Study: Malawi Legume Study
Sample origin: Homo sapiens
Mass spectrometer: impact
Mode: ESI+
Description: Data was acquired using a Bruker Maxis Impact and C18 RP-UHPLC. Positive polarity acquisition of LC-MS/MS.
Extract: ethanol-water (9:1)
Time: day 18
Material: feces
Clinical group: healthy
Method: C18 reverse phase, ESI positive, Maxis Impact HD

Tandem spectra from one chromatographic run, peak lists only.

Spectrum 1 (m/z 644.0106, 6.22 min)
644.014[100.0] / 341.313[12.8] / 276.064[9.8] / 278.151[8.4] / 407.232[8.4] / 123.043[8.2] / 173.014[7.7] / 228.125[7.7] / 640.445[7.5] / 316.932[7.0] / 293.988[6.8] / 435.838[6.8] / 602.246[6.3] / 637.315[6.3] / 528.038[6.1] / 268.056[5.8] / 443.885[5.8] / 527.246[5.8] / 104.107[5.6] / 317.066[5.6] / 608.165[5.6] / 578.085[5.4]

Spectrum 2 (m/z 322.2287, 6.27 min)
322.227[100.0] / 217.129[44.7] / 112.028[34.8] / 303.182[33.2] / 121.035[17.0] / 211.205[15.5] / 131.002[15.3] / 304.189[11.9] / 223.048[11.0] / 150.909[9.1] / 149.010[8.5] / 103.043[8.0] / 258.170[6.4] / 266.090[6.4] / 210.040[6.1] / 307.167[5.9] / 276.110[5.3] / 112.967[5.1] / 217.092[5.1] / 283.238[5.1] / 267.088[4.9] / 124.122[4.5]

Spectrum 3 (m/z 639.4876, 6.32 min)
339.221[100.0] / 639.487[92.5] / 357.231[80.8] / 375.241[34.3] / 340.224[19.7] / 321.210[19.0] / 358.234[12.9] / 376.241[10.9] / 341.220[4.4] / 322.217[3.7] / 359.235[3.5] / 377.241[2.4] / 337.110[2.1] / 343.211[2.1]

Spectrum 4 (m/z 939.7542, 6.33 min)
639.488[100.0] / 357.232[48.8] / 339.221[47.7] / 640.492[46.1] / 375.242[23.2] / 641.496[12.8] / 321.210[10.6] / 358.236[10.0] / 340.224[8.4] / 345.237[8.3] / 376.247[4.1] / 637.476[2.4] / 322.216[2.2] / 642.486[2.0]

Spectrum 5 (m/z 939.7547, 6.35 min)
639.489[100.0] / 339.221[53.7] / 357.233[42.7] / 640.492[29.1] / 321.207[15.0] / 641.477[14.3] / 375.244[12.4] / 340.226[10.4] / 358.236[7.7] / 322.212[6.3] / 376.249[5.8] / 642.466[5.1] / 639.399[4.4] / 323.258[4.2] / 345.237[3.9] / 639.360[3.5] / 339.146[3.3] / 643.471[3.1] / 641.365[2.9] / 358.199[2.5] / 300.097[2.2] / 534.183[2.1]

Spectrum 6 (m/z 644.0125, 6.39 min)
644.012[100.0] / 602.015[8.9] / 344.835[8.4] / 540.986[8.2] / 243.046[7.9] / 551.015[7.2] / 618.941[7.2] / 317.164[6.5] / 459.142[6.5] / 304.169[6.2] / 339.233[6.2] / 414.708[6.0] / 623.603[6.0] / 591.214[5.8] / 249.025[5.5] / 264.266[5.5] / 272.973[5.5] / 588.128[5.3] / 601.935[5.3] / 611.001[5.3] / 242.278[5.0] / 274.090[5.0]

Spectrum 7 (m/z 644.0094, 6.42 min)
644.009[100.0] / 205.001[8.1] / 553.196[7.9] / 292.940[7.7] / 395.678[7.7] / 226.998[7.2] / 626.364[7.2] / 221.069[6.4] / 446.692[6.4] / 104.109[6.2] / 134.086[6.2] / 487.439[6.2] / 357.228[5.9] / 469.077[5.9] / 642.344[5.9] / 138.021[5.7] / 286.161[5.7] / 357.829[5.7] / 471.921[5.7] / 582.029[5.7] / 593.458[5.4] / 345.192[5.2]

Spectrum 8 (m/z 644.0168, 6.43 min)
644.013[100.0] / 640.994[18.5] / 561.197[12.0] / 330.811[10.5] / 232.916[9.9] / 641.704[9.3] / 274.854[8.9] / 294.219[8.6] / 575.855[8.0] / 589.497[8.0] / 568.189[7.7] / 175.095[7.4] / 332.399[7.4] / 123.118[7.1] / 544.343[7.1] / 522.554[6.8] / 612.287[6.8] / 89.060[6.5] / 147.015[6.5] / 334.959[6.5] / 387.140[6.5] / 605.030[6.5]

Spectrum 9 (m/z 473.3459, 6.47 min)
473.348[100.0] / 351.158[10.7] / 349.063[8.6] / 432.855[8.6] / 435.002[8.3] / 165.020[8.0] / 398.732[7.8] / 175.147[7.2] / 426.175[7.2] / 437.251[7.2] / 275.178[7.0] / 386.891[6.7] / 389.101[6.7] / 441.222[6.7] / 278.894[6.1] / 77.060[5.9] / 427.333[5.9] / 197.116[5.6] / 242.196[5.6] / 198.973[5.3] / 117.070[5.1] / 195.078[5.1]

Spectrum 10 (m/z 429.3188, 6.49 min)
429.318[100.0] / 427.374[20.8] / 426.163[11.3] / 331.220[9.6] / 83.022[8.7] / 128.042[8.5] / 409.801[8.5] / 111.117[7.9] / 163.081[7.9] / 317.241[7.9] / 401.237[7.3] / 166.979[7.0] / 170.069[7.0] / 393.952[6.8] / 393.036[6.5] / 143.002[5.9] / 311.189[5.9] / 313.202[5.9] / 415.288[5.9] / 427.300[5.9] / 128.947[5.6] / 234.091[5.6]

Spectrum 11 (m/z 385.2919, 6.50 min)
385.295[100.0] / 120.034[16.4] / 319.160[11.0] / 376.706[8.9] / 85.030[8.6] / 285.146[8.6] / 165.169[7.9] / 289.023[7.9] / 360.979[7.9] / 151.978[7.5] / 171.001[7.5] / 371.196[7.5] / 250.948[7.2] / 325.313[7.2] / 366.915[7.2] / 120.985[6.8] / 215.178[6.8] / 297.272[6.5] / 355.957[6.5] / 293.162[6.2] / 332.163[6.2] / 361.250[6.2]

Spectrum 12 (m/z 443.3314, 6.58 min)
443.332[100.0] / 367.196[10.6] / 373.082[10.2] / 389.166[8.8] / 190.956[8.6] / 425.975[7.9] / 340.324[7.5] / 146.905[7.3] / 420.726[7.1] / 119.089[6.4] / 354.969[6.4] / 122.127[6.0] / 395.163[5.7] / 181.084[5.5] / 434.770[5.5] / 441.215[5.5] / 229.073[5.1] / 374.979[5.1] / 82.947[4.9] / 351.715[4.9] / 210.989[4.6] / 398.276[4.6]

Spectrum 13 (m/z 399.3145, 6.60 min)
397.295[100.0] / 85.026[75.0] / 341.260[75.0] / 270.919[73.1] / 377.004[73.1] / 153.981[65.4] / 115.960[63.4] / 271.152[63.4] / 199.071[61.5] / 288.118[57.7] / 184.085[53.8] / 229.196[53.8] / 243.207[51.9] / 267.945[51.9] / 274.709[51.9] / 118.002[50.0] / 247.934[50.0] / 133.974[48.1] / 185.003[48.1] / 159.009[46.1] / 246.918[46.1] / 351.320[44.2]

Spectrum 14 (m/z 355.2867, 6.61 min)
314.297[100.0] / 321.028[77.5] / 147.091[69.4] / 177.024[67.3] / 158.963[61.2] / 313.293[57.1] / 81.069[53.1] / 95.009[53.1] / 324.263[53.1] / 217.047[51.0] / 177.124[49.0] / 173.106[46.9] / 294.874[46.9] / 346.917[46.9] / 199.073[44.9] / 234.056[44.9] / 332.166[44.9] / 250.950[42.8] / 353.268[42.8] / 320.955[40.8] / 332.309[40.8] / 196.901[38.8]

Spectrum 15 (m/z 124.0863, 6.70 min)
124.088[100.0] / 99.951[5.1]

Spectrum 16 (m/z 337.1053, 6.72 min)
337.100[100.0] / 213.175[7.0] / 111.117[6.3] / 277.123[6.3] / 97.100[6.0] / 96.087[5.8] / 299.229[5.0] / 189.015[4.3] / 333.228[4.0]

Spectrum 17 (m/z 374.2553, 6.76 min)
374.259[100.0] / 249.075[35.8] / 263.238[28.3] / 243.153[27.5] / 141.131[25.0] / 133.085[23.3] / 90.977[21.7] / 95.085[21.7] / 166.007[20.8] / 317.178[20.8] / 337.165[20.0] / 346.997[19.2] / 349.014[19.2] / 131.001[18.3] / 167.035[18.3] / 298.988[18.3] / 257.137[17.5] / 319.194[17.5] / 149.014[16.7] / 337.201[16.7] / 185.950[15.8] / 210.121[15.8]

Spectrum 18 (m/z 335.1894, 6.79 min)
151.084[100.0] / 333.006[96.8] / 177.018[93.5] / 201.021[90.3] / 131.083[77.4] / 161.033[77.4] / 270.079[77.4] / 333.135[77.4] / 279.084[67.7] / 171.011[64.5] / 168.979[61.3] / 234.130[61.3] / 208.084[58.0] / 167.044[51.6] / 191.002[51.6] / 301.200[51.6]

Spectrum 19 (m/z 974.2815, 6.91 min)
644.012[100.0] / 353.267[26.0] / 609.650[12.5] / 645.021[12.5] / 700.055[11.1] / 196.155[9.3] / 720.384[9.3] / 331.217[8.6] / 332.921[8.6] / 516.065[8.3] / 236.850[8.0] / 183.143[7.6] / 190.948[7.6] / 316.776[7.3] / 336.194[7.3] / 355.194[7.3] / 477.292[7.3] / 544.354[7.3] / 643.007[7.3] / 804.155[7.3] / 254.823[6.9] / 296.810[6.9]

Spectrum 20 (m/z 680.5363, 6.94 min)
353.267[100.0] / 350.258[17.2] / 354.270[13.9] / 515.399[10.8] / 350.761[7.1] / 515.900[6.3] / 231.144[5.4] / 516.401[2.6] / 112.028[2.3] / 351.260[2.0]

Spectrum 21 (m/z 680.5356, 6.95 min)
353.267[100.0] / 354.270[15.4] / 350.261[11.0] / 515.398[10.2] / 350.761[7.7] / 515.900[6.2] / 231.145[3.8] / 112.028[3.0] / 516.404[2.7]

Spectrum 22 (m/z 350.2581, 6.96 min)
350.259[100.0] / 231.144[62.1] / 121.035[15.4] / 83.088[11.9] / 331.214[11.5] / 239.236[11.2] / 149.012[10.1] / 131.000[9.2] / 332.215[8.1] / 161.139[7.0] / 231.791[6.6] / 301.113[6.6] / 247.031[6.2] / 313.173[5.9] / 313.205[5.9] / 93.019[5.3] / 112.033[5.3] / 239.217[5.1] / 285.182[5.1] / 331.168[5.1] / 334.110[4.6] / 95.089[4.0]

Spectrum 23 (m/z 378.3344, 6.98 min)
378.334[100.0] / 195.125[12.9] / 311.192[12.9] / 340.211[9.6] / 186.156[9.0] / 287.049[8.4] / 329.200[8.4] / 184.069[7.8] / 294.961[7.8] / 117.092[6.9] / 322.141[6.9] / 333.279[6.9] / 97.102[6.6] / 303.898[6.6] / 361.774[6.6] / 120.070[6.3] / 154.021[6.3] / 293.173[6.3] / 359.208[6.3] / 212.999[6.0] / 271.245[6.0] / 271.217[5.7]

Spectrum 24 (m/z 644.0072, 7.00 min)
644.014[100.0] / 272.015[10.6] / 574.936[8.7] / 140.069[8.4] / 294.030[8.1] / 599.230[8.1] / 556.188[7.0] / 326.966[6.2] / 370.931[6.2] / 546.345[6.2] / 591.432[6.2] / 107.965[6.0] / 203.033[6.0] / 230.880[6.0] / 363.083[6.0] / 242.290[5.7] / 551.136[5.7] / 640.424[5.7] / 573.073[5.1] / 334.883[4.9] / 524.256[4.9] / 539.143[4.9]

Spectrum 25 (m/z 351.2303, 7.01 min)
351.233[100.0] / 313.212[58.3] / 203.128[38.1] / 157.103[36.9] / 91.056[33.3] / 229.077[32.2] / 349.173[31.0] / 321.119[28.6] / 249.096[27.4] / 332.224[27.4] / 181.165[26.2] / 196.139[26.2] / 137.132[25.0] / 223.043[25.0] / 273.017[25.0] / 282.039[25.0] / 331.179[25.0] / 131.000[23.8] / 241.076[23.8] / 291.952[23.8] / 349.149[23.8] / 139.063[22.6]

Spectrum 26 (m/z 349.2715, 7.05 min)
349.274[100.0] / 331.218[10.9] / 313.202[9.7] / 240.147[8.6] / 149.012[5.9] / 331.281[5.6] / 231.147[5.3] / 209.125[4.7] / 313.273[4.5] / 196.023[3.8] / 112.030[3.6] / 121.033[3.2] / 127.151[3.0] / 231.118[3.0] / 140.070[2.8] / 169.156[2.7] / 239.233[2.7] / 332.225[2.7] / 210.086[2.2] / 97.100[2.1] / 209.085[1.9] / 329.174[1.9]

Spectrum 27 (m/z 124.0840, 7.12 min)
124.087[100.0] / 123.090[15.4] / 124.043[10.0] / 123.055[9.3]

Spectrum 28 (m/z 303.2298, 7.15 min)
303.227[100.0] / 200.119[9.9] / 165.130[8.6] / 299.670[7.3] / 85.098[7.0] / 171.054[6.2] / 274.902[6.2] / 287.246[5.9] / 147.000[4.3]

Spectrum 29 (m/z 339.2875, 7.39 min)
337.106[100.0] / 339.285[59.5] / 337.272[26.2] / 121.087[9.5] / 143.109[8.0] / 171.098[7.5] / 299.242[7.5] / 87.046[6.5] / 165.166[6.5] / 265.153[6.5] / 195.207[6.2] / 309.888[6.2] / 113.066[5.7] / 317.878[5.7] / 85.097[5.2] / 207.164[5.0] / 263.232[5.0] / 321.267[5.0] / 274.050[4.7] / 319.190[4.5] / 205.075[4.0]

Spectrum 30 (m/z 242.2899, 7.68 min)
156.801[100.0] / 236.005[83.3] / 184.978[61.9] / 217.808[61.9] / 97.103[54.8] / 165.070[52.4] / 107.966[50.0] / 184.893[50.0] / 168.925[42.8] / 191.066[40.5]

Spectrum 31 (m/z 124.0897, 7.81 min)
124.086[100.0] / 116.971[8.2] / 115.963[6.4]

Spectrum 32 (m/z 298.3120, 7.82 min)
298.314[100.0] / 111.119[11.9] / 258.274[10.7] / 280.301[10.7] / 156.871[10.1] / 175.115[9.4] / 174.142[8.8] / 252.867[8.8] / 230.902[8.5] / 123.115[7.9] / 233.896[7.9] / 143.067[7.3] / 184.892[7.3] / 251.246[7.3] / 205.195[7.0] / 219.175[7.0] / 210.882[6.1] / 258.246[6.1] / 256.120[5.8] / 213.180[5.5] / 154.130[5.2] / 162.903[5.2]

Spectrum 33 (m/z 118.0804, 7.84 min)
76.932[100.0] / 94.944[56.7]

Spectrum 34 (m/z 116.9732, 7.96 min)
116.971[100.0] / 76.934[81.2] / 74.935[65.6] / 92.948[31.2]

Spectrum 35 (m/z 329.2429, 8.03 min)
329.243[100.0] / 286.280[11.4] / 308.902[4.8] / 148.090[3.4] / 124.119[3.0] / 248.881[2.8] / 86.103[2.7] / 149.138[2.7] / 327.211[2.7] / 286.128[2.6] / 85.062[2.3] / 285.255[2.3] / 123.116[2.2] / 268.267[2.2] / 124.093[2.1] / 295.341[2.1] / 304.296[2.1] / 272.868[2.0] / 288.065[2.0] / 289.775[2.0] / 269.271[1.8] / 327.365[1.8]

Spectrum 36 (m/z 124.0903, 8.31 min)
124.087[100.0] / 84.053[1.8] / 115.961[1.0]

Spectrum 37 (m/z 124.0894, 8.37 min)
124.086[100.0] / 116.971[3.5] / 83.053[1.7]

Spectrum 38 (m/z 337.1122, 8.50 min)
85.101[100.0] / 97.101[84.4] / 268.269[82.2] / 335.162[82.2] / 199.027[73.4] / 95.083[71.1] / 252.889[64.4] / 88.076[60.0] / 172.079[46.7] / 198.954[46.7] / 125.086[40.0] / 213.159[37.8]

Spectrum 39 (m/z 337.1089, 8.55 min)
81.953[100.0] / 198.860[96.3] / 184.884[85.2] / 291.885[81.5] / 111.078[77.8] / 176.986[77.8] / 334.386[66.7] / 204.883[63.0] / 224.168[59.3]

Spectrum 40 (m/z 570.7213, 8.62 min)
570.721[100.0] / 284.816[55.6] / 307.196[44.4] / 81.031[38.0] / 244.168[36.1] / 80.948[33.3] / 186.131[30.6] / 280.304[28.7] / 429.271[28.7] / 313.273[25.0] / 184.868[24.1] / 206.017[24.1] / 347.785[24.1] / 380.247[24.1] / 475.989[24.1] / 503.154[24.1] / 568.457[24.1] / 209.067[23.1] / 287.140[22.2] / 568.577[22.2] / 277.210[21.3] / 344.795[21.3]

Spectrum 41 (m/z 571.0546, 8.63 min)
571.056[100.0] / 184.891[15.8] / 342.773[10.6] / 186.123[9.4] / 200.955[9.2] / 117.095[8.9] / 344.767[8.4] / 157.101[7.9] / 559.972[7.2] / 568.396[6.9] / 273.187[6.7] / 275.250[6.7] / 302.822[6.7] / 569.450[6.4] / 505.157[6.2] / 566.712[6.2] / 190.898[5.9] / 299.251[5.9] / 177.112[5.7] / 348.791[5.7] / 424.729[5.7] / 232.101[5.4]

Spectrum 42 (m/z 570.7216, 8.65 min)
570.717[100.0] / 87.044[27.5] / 343.199[23.2] / 284.819[19.8] / 459.204[16.9] / 258.878[15.0] / 85.103[14.5] / 184.895[14.5] / 336.926[14.5] / 381.870[14.5] / 557.363[14.5] / 82.943[14.0] / 457.034[14.0] / 138.891[13.0] / 302.706[12.6] / 441.274[12.1] / 110.069[11.6] / 482.768[11.6] / 147.978[11.1] / 363.885[11.1] / 444.203[11.1] / 514.018[10.6]

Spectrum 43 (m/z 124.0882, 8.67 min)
124.086[100.0] / 83.061[2.0] / 84.054[1.8] / 116.972[0.8]

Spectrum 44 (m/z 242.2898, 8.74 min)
107.963[100.0] / 85.102[86.7] / 116.973[68.9] / 192.857[42.2] / 83.086[35.6]

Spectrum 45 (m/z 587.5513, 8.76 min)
587.554[100.0] / 299.140[85.6] / 90.977[10.3] / 300.143[10.3] / 212.124[8.8] / 302.154[7.9] / 467.320[7.9] / 558.017[7.9] / 163.914[7.3] / 206.894[7.1] / 300.111[7.1] / 80.947[6.6] / 544.867[6.4] / 188.899[6.2] / 176.022[6.0] / 583.858[6.0] / 585.445[5.8] / 250.857[5.6] / 282.123[5.6] / 505.671[5.6] / 310.025[5.4] / 247.049[5.1]

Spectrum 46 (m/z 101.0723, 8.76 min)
101.071[100.0] / 89.002[7.0] / 94.930[5.5]

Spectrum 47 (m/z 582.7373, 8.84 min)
299.141[100.0] / 299.256[21.5] / 263.241[16.5] / 279.235[16.5] / 117.090[15.0] / 83.084[13.1] / 168.005[12.6] / 215.148[12.6] / 190.901[11.8] / 221.189[11.0] / 233.174[11.0] / 247.823[10.2] / 330.865[10.0] / 248.878[9.7] / 331.950[9.7] / 429.270[9.4] / 300.141[8.9] / 424.987[8.9] / 225.108[8.7] / 111.079[8.4] / 208.910[8.1] / 255.145[8.1]

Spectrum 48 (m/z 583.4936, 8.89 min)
337.278[100.0] / 299.140[89.4] / 285.243[71.4] / 547.466[39.6] / 184.892[38.3] / 286.247[29.0] / 80.949[28.6] / 300.258[22.1] / 308.300[20.3] / 284.824[19.8] / 338.273[17.1] / 400.838[17.1] / 565.483[16.1] / 285.781[15.7] / 224.092[15.2] / 248.856[14.7] / 581.491[14.7] / 197.104[13.8] / 238.163[13.8] / 429.289[13.8] / 228.121[12.9] / 245.170[12.9]

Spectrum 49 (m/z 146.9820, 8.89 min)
123.965[100.0] / 146.981[20.6] / 133.962[18.7] / 129.045[3.2] / 122.939[3.0] / 121.967[2.9]

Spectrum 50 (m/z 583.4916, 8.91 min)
299.141[100.0] / 184.889[54.5] / 80.948[48.8] / 548.485[47.1] / 263.237[43.9] / 370.789[37.4] / 337.274[36.6] / 82.943[35.8] / 285.247[35.0] / 320.868[31.7] / 418.773[30.9] / 446.813[30.9] / 90.977[30.1] / 190.905[30.1] / 271.148[28.5] / 581.447[28.5] / 475.288[27.6] / 262.258[26.8] / 525.854[26.8] / 126.025[25.2] / 442.417[25.2] / 558.016[25.2]

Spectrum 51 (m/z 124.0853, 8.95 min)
124.087[100.0] / 83.059[2.2] / 82.067[1.7] / 100.053[1.6] / 97.075[1.1] / 98.964[0.8]

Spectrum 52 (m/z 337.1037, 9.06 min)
337.104[100.0] / 121.097[4.9] / 123.041[4.2] / 81.069[4.1] / 97.100[3.3] / 82.944[2.9] / 222.897[2.9] / 301.162[2.9] / 252.875[2.6] / 270.972[2.6] / 296.019[2.5] / 321.336[2.4] / 335.183[2.4] / 95.071[2.3] / 269.113[2.3]

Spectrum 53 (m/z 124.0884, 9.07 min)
124.087[100.0] / 83.059[1.5] / 104.990[1.4] / 77.060[1.0] / 80.047[0.9] / 107.059[0.8] / 82.025[0.8]

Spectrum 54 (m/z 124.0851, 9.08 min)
124.087[100.0] / 83.058[3.3] / 84.064[1.8] / 119.848[1.6]

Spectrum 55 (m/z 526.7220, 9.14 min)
190.901[100.0] / 184.888[30.2] / 191.904[20.8] / 226.949[19.9] / 208.913[18.5] / 158.967[14.5] / 524.410[13.7] / 523.587[12.8] / 188.909[12.0] / 216.918[10.3] / 325.224[9.7] / 356.810[8.8] / 524.613[8.8] / 192.900[8.5] / 524.176[8.5] / 324.804[7.7] / 352.791[7.7] / 191.075[7.4] / 321.869[7.1] / 160.010[6.6] / 162.010[6.3] / 414.767[6.3]

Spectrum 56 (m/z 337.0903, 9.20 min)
152.001[100.0] / 184.886[35.0] / 235.092[30.0] / 319.124[27.5] / 319.152[27.5] / 169.024[26.3] / 257.880[26.3] / 135.003[25.0] / 277.144[25.0] / 229.028[21.2] / 335.137[20.0]

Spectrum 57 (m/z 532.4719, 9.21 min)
532.474[100.0] / 226.950[46.7] / 90.978[20.1] / 191.905[19.4] / 184.887[18.5] / 158.959[16.3] / 80.947[12.5] / 112.992[11.3] / 379.807[11.0] / 179.064[10.0] / 252.872[9.7] / 285.130[9.1] / 352.805[8.8] / 400.932[8.8] / 473.244[8.8] / 394.096[8.5] / 138.074[8.1] / 467.095[8.1] / 190.854[7.8] / 420.796[7.8] / 430.298[7.5] / 507.804[7.5]

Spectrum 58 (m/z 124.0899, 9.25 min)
124.087[100.0] / 122.097[1.0] / 84.062[0.8] / 107.061[0.7] / 108.076[0.7]

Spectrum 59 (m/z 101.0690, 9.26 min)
101.071[100.0] / 98.008[10.9]

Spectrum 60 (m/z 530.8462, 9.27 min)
226.951[100.0] / 90.975[31.7] / 184.891[21.5] / 161.023[11.9] / 486.889[9.6] / 489.771[9.6] / 460.863[9.1] / 529.330[8.8] / 352.801[8.2] / 223.049[7.9] / 418.986[7.9] / 83.081[7.4] / 127.033[7.1] / 190.970[7.1] / 302.817[7.1] / 436.926[6.8] / 170.034[6.5] / 190.916[6.2] / 208.911[6.2] / 329.128[6.2] / 409.824[6.2] / 414.777[6.2]
